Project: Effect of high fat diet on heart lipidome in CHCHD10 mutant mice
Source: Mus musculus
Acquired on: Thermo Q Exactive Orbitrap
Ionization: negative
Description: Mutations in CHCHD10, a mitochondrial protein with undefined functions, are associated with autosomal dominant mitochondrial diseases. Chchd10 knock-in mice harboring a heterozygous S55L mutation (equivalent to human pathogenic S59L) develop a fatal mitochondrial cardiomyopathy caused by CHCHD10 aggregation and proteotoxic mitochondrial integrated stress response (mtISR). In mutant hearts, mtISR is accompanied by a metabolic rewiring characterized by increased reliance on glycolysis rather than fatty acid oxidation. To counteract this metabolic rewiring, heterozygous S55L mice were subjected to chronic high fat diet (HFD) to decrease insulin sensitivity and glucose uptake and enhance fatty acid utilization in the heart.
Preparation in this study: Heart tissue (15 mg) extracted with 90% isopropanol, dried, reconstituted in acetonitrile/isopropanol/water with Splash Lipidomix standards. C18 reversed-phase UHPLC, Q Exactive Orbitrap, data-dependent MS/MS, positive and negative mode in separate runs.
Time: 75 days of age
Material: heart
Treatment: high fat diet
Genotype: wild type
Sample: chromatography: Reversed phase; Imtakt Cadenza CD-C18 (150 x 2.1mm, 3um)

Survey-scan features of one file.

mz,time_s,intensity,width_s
654.5603,1297,3.2e6,9
730.5762,1297,1.6e6,8
859.6920,1302,2.2e7,11
876.6815,1302,2.8e6,12
927.6797,1302,2.5e6,11
849.6635,1302,9.8e5,11
710.6319,1309,9.1e5,8
727.6219,1309,8.7e5,8
642.5609,1315,2.1e6,10
652.5897,1316,9.5e6,10
669.5797,1316,6.3e6,10
678.6050,1319,5.2e6,10
695.5952,1319,3.6e6,11
668.5767,1319,1.1e6,11
856.6898,1320,8.7e5,8
637.5900,1321,1.7e6,8
654.5790,1322,1.1e6,10
1009.7495,1326,2.0e6,8
709.6103,1331,1.3e7,7
682.5917,1331,4.6e6,8
692.6200,1332,1.7e7,12
683.5945,1334,2.1e7,9
656.5762,1334,7.2e6,9
620.5963,1334,9.0e5,7
666.6048,1335,4.3e7,8
1543.9642,1337,8.2e5,9
1445.9496,1345,5.7e6,9
1495.9637,1347,3.2e7,9
1517.9447,1347,1.9e6,8
680.6197,1351,1.6e7,8
697.6098,1351,3.0e6,7
1521.9767,1351,2.0e6,8
670.5914,1351,8.4e5,6
1471.9619,1353,1.1e7,8
1421.9491,1353,7.2e6,9
1395.9318,1353,1.6e6,8
1469.9447,1356,2.1e6,15
1448.8182,1356,1.1e6,8
1447.9637,1358,3.2e8,9
723.4786,1358,7.4e6,8
1105.1895,1358,9.1e5,6
362.2450,1358,9.0e5,8
361.9942,1358,8.6e5,8
1498.9800,1361,7.9e6,13
1473.9770,1362,3.1e7,12
831.4581,1362,1.3e6,12
1523.9930,1363,2.2e6,9
1435.9659,1363,8.9e5,10
694.6351,1365,1.5e7,8
711.6254,1366,1.4e6,8
1500.9945,1367,4.0e6,16
1526.0041,1367,9.9e5,21
1397.9484,1368,8.7e5,9
1450.9820,1370,9.5e7,10
1423.9649,1370,5.1e6,12
724.9879,1370,1.2e6,9
1475.9924,1373,5.1e7,10
1502.0053,1376,4.1e6,12
692.9972,1376,1.3e6,318
1463.9950,1376,1.2e6,9
1452.9974,1384,2.5e7,13
1479.0117,1384,1.6e7,12
1425.9808,1384,4.3e6,12
1504.0229,1386,3.0e6,11
1483.9985,1386,1.2e6,9
1455.0091,1393,4.5e6,22
1427.9963,1393,3.8e6,13
1401.9808,1393,1.6e6,12
1436.0026,1393,8.8e5,12
1482.0342,1394,1.2e6,19
1403.9959,1403,1.4e6,11
1430.0081,1405,1.5e6,23
1457.0307,1407,9.0e5,13
311.1691,1419,8.9e5,268
325.1846,1420,8.9e5,277
520.9107,1645,1.3e6,7
588.8985,1645,1.2e6,8
656.8862,1645,9.1e5,7
452.9234,1646,1.0e6,8
316.9482,1646,9.0e5,10
